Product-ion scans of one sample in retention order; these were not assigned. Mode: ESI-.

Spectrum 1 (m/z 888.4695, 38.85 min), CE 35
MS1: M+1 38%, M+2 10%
strong (>30%): 844.446 870.402
medium (5-30%): 656.399 700.481 796.591 800.505 814.500 826.463 840.569 858.585

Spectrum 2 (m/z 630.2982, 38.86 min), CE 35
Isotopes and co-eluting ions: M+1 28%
strong (>30%): 613.350 614.371

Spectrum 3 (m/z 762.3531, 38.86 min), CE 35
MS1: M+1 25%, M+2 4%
strong (>30%): 600.323 672.359 744.327
medium (5-30%): 468.291 583.389 642.463 684.367 702.438 726.405
weak (<5%): 486.452 654.406

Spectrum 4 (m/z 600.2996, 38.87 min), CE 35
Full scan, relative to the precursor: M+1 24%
strong (>30%): 468.325 582.325
medium (5-30%): 323.221 340.280 583.382
weak (<5%): 486.299 548.199 565.274

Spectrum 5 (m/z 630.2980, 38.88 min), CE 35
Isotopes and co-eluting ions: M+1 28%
strong (>30%): 613.377 614.366

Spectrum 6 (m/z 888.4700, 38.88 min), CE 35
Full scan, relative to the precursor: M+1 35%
strong (>30%): 844.488 870.544
medium (5-30%): 656.476 700.422 800.471 814.516 826.443 840.423 858.456 869.873
weak (<5%): 782.423 796.560

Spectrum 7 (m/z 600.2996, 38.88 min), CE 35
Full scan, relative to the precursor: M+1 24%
strong (>30%): 468.301 582.369
medium (5-30%): 340.332 469.328 583.358 584.400
weak (<5%): 323.281 486.446 565.312 566.300

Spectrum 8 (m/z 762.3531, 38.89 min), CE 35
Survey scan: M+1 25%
strong (>30%): 600.368 672.386
medium (5-30%): 468.405 583.456 642.441 684.336 702.381 726.407 744.359
weak (<5%): 486.298 582.455 654.252 708.291

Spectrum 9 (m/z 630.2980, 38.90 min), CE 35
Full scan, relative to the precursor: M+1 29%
strong (>30%): 613.341 614.381
weak (<5%): 371.260

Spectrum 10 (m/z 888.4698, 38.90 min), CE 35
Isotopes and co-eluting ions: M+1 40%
strong (>30%): 844.456 870.410
medium (5-30%): 656.495 700.444 796.526 800.475 814.565 826.460 840.515 858.457
weak (<5%): 782.457

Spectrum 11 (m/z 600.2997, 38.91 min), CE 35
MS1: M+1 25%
strong (>30%): 468.334 582.336
medium (5-30%): 340.258 469.291 486.368 583.346 584.312
weak (<5%): 323.206 548.272 565.303 566.405

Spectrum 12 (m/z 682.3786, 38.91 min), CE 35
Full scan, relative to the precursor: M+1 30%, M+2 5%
strong (>30%): 567.432 664.394
medium (5-30%): 323.257 436.437 549.513 646.370 665.353
weak (<5%): 531.434 621.430

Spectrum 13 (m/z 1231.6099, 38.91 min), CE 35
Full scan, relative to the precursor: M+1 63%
strong (>30%): 365.100 744.350 871.571 1100.493 1212.314 1213.816
medium (5-30%): 394.058 411.325 461.468 533.260 584.592 697.469 773.399 828.632 829.385 865.510 870.820 881.718 889.962 931.833 940.484 952.844 956.832 984.600 1056.653 1099.651 1101.389 1132.574 1188.217 1189.826 1201.439
weak (<5%): 1214.535

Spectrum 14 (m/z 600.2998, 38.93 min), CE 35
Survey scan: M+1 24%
strong (>30%): 468.296
medium (5-30%): 340.351 469.268 486.384 582.341 583.360
weak (<5%): 323.229 548.356 565.330 566.341 584.402

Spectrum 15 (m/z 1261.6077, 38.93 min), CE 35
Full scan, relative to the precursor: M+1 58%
strong (>30%): 989.620 1145.507 1163.191 1163.868 1244.029
medium (5-30%): 644.529 877.451 921.594 922.592 998.250 1059.683 1101.635 1119.575 1132.844 1146.396 1217.916 1231.270
weak (<5%): 648.230 738.710

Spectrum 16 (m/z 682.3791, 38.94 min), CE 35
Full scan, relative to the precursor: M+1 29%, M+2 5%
strong (>30%): 567.457 664.417
medium (5-30%): 323.261 436.378 549.496 646.407 665.312
weak (<5%): 440.299 531.440 621.546

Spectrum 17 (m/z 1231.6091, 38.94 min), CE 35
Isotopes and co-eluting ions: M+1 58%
strong (>30%): 479.418 872.299 932.748 1012.760 1056.593 1069.471 1089.943 1153.384 1212.375 1214.620
medium (5-30%): 356.667 396.281 537.334 720.898 871.649 1020.605 1075.352 1099.543 1102.899 1156.839 1213.399

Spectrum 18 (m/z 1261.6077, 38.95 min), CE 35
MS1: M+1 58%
strong (>30%): 1102.353 1163.989 1164.600 1244.503
medium (5-30%): 636.388 713.393 998.959 1084.622 1092.708 1114.376 1120.596 1131.657 1134.742 1218.021 1218.745
weak (<5%): 721.522 776.281 787.529 1032.402

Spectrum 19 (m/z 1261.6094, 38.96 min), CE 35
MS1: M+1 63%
strong (>30%): 1163.558
medium (5-30%): 438.521 477.187 689.637 719.702 993.805 1002.658 1059.860 1077.258 1083.570 1087.373 1092.572 1101.509 1107.690 1231.669 1243.369

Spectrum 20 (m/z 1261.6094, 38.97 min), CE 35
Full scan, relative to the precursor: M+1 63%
strong (>30%): 988.861 1115.196 1164.338 1217.540 1218.211
medium (5-30%): 436.535 749.811 921.687 985.389 1020.559 1032.443 1035.625 1102.701 1147.559 1164.946 1174.471 1226.574 1227.682 1233.026 1244.734

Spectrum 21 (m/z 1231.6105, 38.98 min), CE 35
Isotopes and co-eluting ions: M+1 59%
strong (>30%): 550.474 699.551 798.373 808.907 932.030 998.944 1133.625 1167.885 1189.955
medium (5-30%): 365.389 952.050 1214.958

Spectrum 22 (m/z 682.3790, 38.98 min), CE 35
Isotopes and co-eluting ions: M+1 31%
strong (>30%): 549.427 567.530 664.413
medium (5-30%): 323.308 436.344 646.427 665.342
weak (<5%): 531.435 621.389

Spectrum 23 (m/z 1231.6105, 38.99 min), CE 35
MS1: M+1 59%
strong (>30%): 1188.678 1214.711
medium (5-30%): 789.146 791.367 809.340 885.241 971.561 1150.779 1154.428 1192.323 1201.079 1210.806 1212.045 1213.392 1215.649
weak (<5%): 763.714 793.465 900.303 1057.936 1183.554

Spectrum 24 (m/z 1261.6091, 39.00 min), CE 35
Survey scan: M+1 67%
strong (>30%): 1102.391 1162.548 1163.513 1242.898 1243.592
medium (5-30%): 496.273 583.338 920.359 1017.562 1034.860 1146.175 1147.745 1216.790
weak (<5%): 903.407

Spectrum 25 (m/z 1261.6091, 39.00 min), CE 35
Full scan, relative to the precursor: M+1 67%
strong (>30%): 630.374
medium (5-30%): 555.354 612.391 675.447 882.299 935.827 1101.215 1102.503 1133.365 1163.489 1164.566 1166.433 1243.606 1244.443
weak (<5%): 710.310 781.644 801.731 824.333 1059.306 1098.560 1120.861 1162.555 1174.891 1199.581

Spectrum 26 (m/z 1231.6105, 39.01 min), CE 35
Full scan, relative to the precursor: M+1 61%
strong (>30%): 791.583 1188.073 1188.804 1192.484 1210.710 1214.170 1214.841
medium (5-30%): 375.020 493.753 616.209 630.653 694.220 717.703 766.953 772.629 809.897 816.843 859.707 873.800 922.469 972.254 999.824 1020.578 1141.132 1152.686 1167.621 1174.053 1197.722 1212.014
weak (<5%): 621.467 808.687 827.598 871.403 1081.420 1164.604 1190.753

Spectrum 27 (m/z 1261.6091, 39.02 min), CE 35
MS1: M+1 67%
strong (>30%): 1165.621 1245.458
medium (5-30%): 630.174 713.369 802.445 811.646 903.195 1056.865 1085.024 1103.228 1117.478 1141.631 1163.520 1166.307 1185.384 1221.300 1228.882 1242.942 1244.016 1244.739 1246.723
weak (<5%): 1147.436

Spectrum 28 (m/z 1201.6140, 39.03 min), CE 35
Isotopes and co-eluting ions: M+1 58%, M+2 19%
strong (>30%): 947.465 1066.411 1094.345 1138.405 1171.475 1182.406
medium (5-30%): 867.425 990.569 1044.838 1089.794 1103.698

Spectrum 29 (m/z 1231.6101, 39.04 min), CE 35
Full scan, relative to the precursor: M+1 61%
strong (>30%): 772.735 1187.617 1188.586 1189.244 1190.378 1211.664 1214.106 1214.753
medium (5-30%): 510.731 514.525 642.437 718.482 791.634 798.402 816.049 857.938 867.549 874.547 907.897 922.565 1059.570 1061.566 1170.550 1192.034 1196.622 1201.547 1213.249 1215.670

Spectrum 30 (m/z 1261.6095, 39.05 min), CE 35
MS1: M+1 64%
strong (>30%): 600.344 662.220 1089.033 1103.153 1103.804 1119.797 1164.532 1219.414 1221.529 1244.683 1245.906
medium (5-30%): 595.026 630.512 711.476 757.616 791.590 865.544 1006.779 1033.667 1065.508 1101.412 1102.385 1116.741 1120.632 1134.846 1158.845 1165.365 1175.792 1232.128 1246.665
weak (<5%): 1082.908

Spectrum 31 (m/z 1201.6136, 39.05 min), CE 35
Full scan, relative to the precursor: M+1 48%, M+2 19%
strong (>30%): 1039.341 1133.948 1137.682 1182.406 1183.739
medium (5-30%): 561.425 743.806 1036.854 1055.508 1119.662 1156.662 1158.452 1166.547

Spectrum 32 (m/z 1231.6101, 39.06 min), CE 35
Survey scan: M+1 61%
strong (>30%): 1215.501
medium (5-30%): 617.585 656.309 772.599 792.487 799.674 816.445 919.708 1059.653 1073.451 1101.424 1117.477 1135.637 1162.160 1188.846 1191.838
weak (<5%): 504.518 655.331 798.781 872.560 904.793 951.510 1043.660 1057.727 1189.782 1193.281

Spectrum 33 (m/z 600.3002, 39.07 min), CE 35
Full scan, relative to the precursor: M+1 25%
strong (>30%): 469.326 583.357 584.333
medium (5-30%): 341.280 468.336 470.406
weak (<5%): 324.291 340.358 487.438 549.360 566.327 567.369 585.387

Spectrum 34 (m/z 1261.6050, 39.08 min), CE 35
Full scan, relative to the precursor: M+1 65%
strong (>30%): 600.357 661.469 1128.304 1145.668 1164.467 1218.996 1245.687
medium (5-30%): 613.539 630.193 631.446 724.464 788.206 811.567 865.657 1004.772 1017.552 1082.210 1102.513 1146.702 1147.695 1163.359 1165.521 1225.793 1227.218 1246.777

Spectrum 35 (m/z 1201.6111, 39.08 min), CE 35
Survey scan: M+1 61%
strong (>30%): 813.258 1036.761 1066.930 1152.124 1157.910 1183.717
medium (5-30%): 680.120 858.527 940.502 1004.587 1027.011 1038.574 1047.653 1079.285 1098.292 1137.857 1138.807 1139.634 1182.456 1184.643

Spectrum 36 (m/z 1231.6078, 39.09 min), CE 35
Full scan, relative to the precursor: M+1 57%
strong (>30%): 1117.447 1188.705 1215.528
medium (5-30%): 510.418 617.414 772.344 798.400 808.615 816.650 952.333 1088.964 1102.943 1135.949 1189.682 1190.700 1212.843 1214.472
weak (<5%): 1073.739 1201.777

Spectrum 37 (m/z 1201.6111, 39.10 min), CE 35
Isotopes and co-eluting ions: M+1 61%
strong (>30%): 600.474
medium (5-30%): 468.385 582.362 1184.803

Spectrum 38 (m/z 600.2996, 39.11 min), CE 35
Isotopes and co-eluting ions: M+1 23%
strong (>30%): 469.318 583.327
medium (5-30%): 341.345 468.328 470.296 584.294 585.396
weak (<5%): 324.328 340.274 487.380 566.427 567.275

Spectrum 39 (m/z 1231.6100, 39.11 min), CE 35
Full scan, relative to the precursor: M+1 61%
strong (>30%): 791.557 1037.521 1059.688 1135.719 1152.156
medium (5-30%): 773.788 792.581 809.628 1003.891 1133.090 1189.198 1215.613

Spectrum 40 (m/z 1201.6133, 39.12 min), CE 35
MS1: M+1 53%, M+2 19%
strong (>30%): 600.375
medium (5-30%): 468.392 1183.572
weak (<5%): 582.324 583.396

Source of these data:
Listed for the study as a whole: food metagenome, blank sample
Instrument: LTQ-FT (Thermo Fisher Scientific)
This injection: organism: food metagenome; food: Cheeses (processed)
Title: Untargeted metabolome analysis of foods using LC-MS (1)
